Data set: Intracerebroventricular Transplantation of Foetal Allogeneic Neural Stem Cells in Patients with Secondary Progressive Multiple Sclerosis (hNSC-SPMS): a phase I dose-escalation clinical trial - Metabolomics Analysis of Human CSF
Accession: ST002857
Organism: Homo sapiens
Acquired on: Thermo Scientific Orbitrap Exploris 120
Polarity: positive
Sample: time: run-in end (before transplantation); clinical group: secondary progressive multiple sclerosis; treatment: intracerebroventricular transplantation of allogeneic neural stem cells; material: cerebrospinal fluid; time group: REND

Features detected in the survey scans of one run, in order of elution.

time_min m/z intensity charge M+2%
4.57 333.5475 4.5e4 - -
4.58 98.0162 1.0e5 - -
4.58 539.1472 5.4e4 - -
4.58 68.9935 5.5e5 - -
4.60 509.1894 4.9e4 - -
4.60 535.1703 4.6e4 - -
4.60 149.9560 4.6e4 - -
4.60 297.0368 4.7e4 - -
4.60 596.1561 4.6e4 - -
4.61 101.0118 8.5e4 - -
4.61 98.0158 7.9e4 - -
4.62 239.9954 4.5e4 - -
4.62 99.5146 8.6e4 - -
4.63 181.9959 6.9e4 - -
4.63 109.5243 5.7e4 - -
4.63 122.0683 4.9e4 - -
4.63 101.0198 4.6e4 - -
4.64 90.5071 4.8e5 - -
4.64 115.9642 2.1e5 - -
4.64 191.0012 4.6e4 - -
4.65 73.0465 4.7e4 - -
4.65 149.9560 4.6e4 - -
4.65 103.5090 4.6e4 - -
4.65 98.0162 8.0e4 - -
4.65 87.5058 5.8e4 - -
4.66 115.9642 2.3e5 - -
4.67 119.0294 9.4e4 - -
4.68 113.0293 5.4e4 - -
4.69 90.5071 5.0e5 - -
4.69 112.5197 6.5e4 - -
4.70 119.0294 1.1e5 - -
4.70 140.0707 4.7e4 - -
4.71 343.2480 4.9e4 - -
4.71 177.9796 4.9e4 - -
4.72 98.0162 7.5e4 - -
4.73 90.5071 5.1e5 - -
4.74 89.0023 4.4e4 - -
4.74 153.0910 5.0e4 - -
4.74 172.0184 4.8e4 - -
4.75 87.5053 5.5e4 - -
